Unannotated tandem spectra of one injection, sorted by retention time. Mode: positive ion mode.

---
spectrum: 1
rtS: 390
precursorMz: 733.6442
masses: [731.269,715.602,186.078,185.077,184.073,125.000]
heights: [30,74,184,429,999,31]

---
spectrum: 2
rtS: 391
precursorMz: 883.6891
masses: [796.587,784.584,184.074]
heights: [120,999,89]

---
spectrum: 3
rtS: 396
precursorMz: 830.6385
masses: [830.640,772.584,771.490,743.578,647.501,184.073]
heights: [206,999,85,58,74,136]

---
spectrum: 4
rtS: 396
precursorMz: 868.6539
masses: [868.652,810.601,785.593,769.596,768.590,184.073]
heights: [274,999,35,44,45,110]

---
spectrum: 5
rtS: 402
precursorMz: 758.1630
masses: [185.076,184.073,125.001]
heights: [34,999,21]

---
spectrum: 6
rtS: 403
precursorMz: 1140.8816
masses: [762.578,761.586,760.582,184.073]
heights: [29,539,999,103]

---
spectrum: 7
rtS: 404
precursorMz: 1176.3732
masses: [1176.363,834.598,832.583,831.573,810.608,796.600,795.619,782.567,782.538,761.592,760.586,758.571,734.591,184.071]
heights: [999,103,214,56,143,55,95,289,65,94,508,59,64,80]

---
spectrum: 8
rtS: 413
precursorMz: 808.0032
masses: [788.602,787.603,786.598,749.507,625.512,185.076,184.072]
heights: [487,999,795,93,99,50,480]

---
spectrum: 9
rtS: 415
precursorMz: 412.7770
masses: [412.778,323.225,319.194,163.018,162.945,86.098]
heights: [348,75,999,33,21,23]

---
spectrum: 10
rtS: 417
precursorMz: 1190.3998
masses: [833.601,810.601,809.609,809.575,808.580,788.609,787.607,786.601,760.583,749.503,625.517,184.074]
heights: [27,22,32,31,999,37,146,890,25,69,54,75]

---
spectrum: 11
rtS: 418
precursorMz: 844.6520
masses: [844.651,786.601,184.073]
heights: [235,999,111]

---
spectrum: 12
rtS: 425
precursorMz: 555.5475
masses: [555.542,537.536,535.529,519.526,507.523,284.288,283.281,267.281,266.275,265.272,264.269,254.277,253.270]
heights: [210,999,85,95,26,30,38,77,230,320,145,21,21]

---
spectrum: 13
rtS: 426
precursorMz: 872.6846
masses: [834.597,814.622,813.620,185.076,184.072]
heights: [28,999,112,23,202]

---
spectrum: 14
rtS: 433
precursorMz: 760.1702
masses: [741.627,185.075,184.073,125.000]
heights: [21,53,999,27]

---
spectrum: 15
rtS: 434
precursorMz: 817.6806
masses: [817.669,799.670,788.112,761.590,760.588,759.636,759.573,758.600,758.519,634.604,465.348,186.078,185.076,184.073]
heights: [999,9,7,51,9,192,54,37,18,10,8,7,13,185]

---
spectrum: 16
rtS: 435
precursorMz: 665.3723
masses: [665.378,623.327,605.315,567.263,511.201,371.196,335.177,315.139,297.124,279.114,271.207,259.071,215.144,159.082]
heights: [431,999,245,618,87,54,67,67,85,88,108,70,146,66]

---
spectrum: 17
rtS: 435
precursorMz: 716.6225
masses: [716.621,698.617,609.258,575.542,575.520,575.490,507.364,506.354,445.210,414.285,378.290,378.274,339.290,100.113]
heights: [999,60,112,61,132,123,51,51,108,69,130,174,500,240]

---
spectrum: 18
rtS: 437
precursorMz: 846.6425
masses: [846.645,788.615,184.073]
heights: [572,999,160]

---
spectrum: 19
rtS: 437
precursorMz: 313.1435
masses: [313.146,296.203,296.185,253.167,253.154,252.194,239.069,205.087,158.118,149.024,121.033,110.063,91.056,65.039]
heights: [389,27,45,25,25,33,37,327,26,999,46,27,832,31]

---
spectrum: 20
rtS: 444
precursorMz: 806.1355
masses: [801.655,800.676,799.668,790.619,788.615,776.596,763.600,670.962,665.577,663.973,605.542,506.363,504.354,184.074]
heights: [125,181,110,185,185,155,77,77,82,109,67,72,124,999]

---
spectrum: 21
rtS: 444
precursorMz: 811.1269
masses: [809.586,808.580,789.617,788.620,774.571,752.526,751.523,650.580,628.531,627.532,605.550,184.073,146.981,125.001]
heights: [25,32,42,247,51,83,308,32,57,200,78,999,32,22]

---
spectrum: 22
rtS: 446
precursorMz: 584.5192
masses: [584.524,567.500,549.488,339.291,313.275,311.258,285.243]
heights: [257,41,999,76,161,116,66]

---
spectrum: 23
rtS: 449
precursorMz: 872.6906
masses: [814.632,184.074]
heights: [999,117]

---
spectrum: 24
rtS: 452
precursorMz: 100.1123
masses: [100.114,83.088,55.058,53.042]
heights: [614,766,999,48]

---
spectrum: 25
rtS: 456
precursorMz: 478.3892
masses: [478.385,419.298,401.226,88.113,88.078,59.067]
heights: [719,38,37,999,236,29]

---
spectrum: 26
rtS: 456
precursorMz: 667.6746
masses: [649.629,631.622,580.560,568.570,567.570,550.554,370.366,370.348,369.354,300.295,284.293,265.272,264.273,100.111]
heights: [922,97,128,999,120,470,80,45,161,184,120,72,53,84]

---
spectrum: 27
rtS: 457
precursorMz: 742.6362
masses: [742.642,707.499,699.482,689.480,683.513,641.500,627.526,601.505,579.533,341.313,337.264,184.074,164.006,100.114]
heights: [999,75,63,68,69,113,137,99,88,45,81,556,81,358]

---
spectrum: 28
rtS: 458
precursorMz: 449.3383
masses: [449.338,419.817,419.806,419.311,410.309,366.206,350.343,288.204,262.252,222.021,162.947,95.088,86.096,59.063]
heights: [725,140,53,999,210,99,164,35,58,46,121,45,45,391]

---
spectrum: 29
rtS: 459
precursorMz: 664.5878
masses: [664.587,646.613,629.539,628.601,608.397,565.567,552.338,551.334,496.272,327.335,310.309,299.304,282.281,281.293]
heights: [702,215,106,113,170,999,164,51,102,65,99,56,86,71]

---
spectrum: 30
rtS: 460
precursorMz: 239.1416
masses: [239.140,197.136,197.111,197.092,170.085,163.077,155.051,154.084,152.070,133.099,128.031,127.053,105.034,84.090]
heights: [999,31,71,247,99,206,63,32,36,34,58,32,81,27]

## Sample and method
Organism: Homo sapiens
Run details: material: plasma; clinical group: scleroderma, high risk, borderline pulmonary pressures; method: reversed-phase LC-MS, positive mode, QTOF; treatment: rest
Title: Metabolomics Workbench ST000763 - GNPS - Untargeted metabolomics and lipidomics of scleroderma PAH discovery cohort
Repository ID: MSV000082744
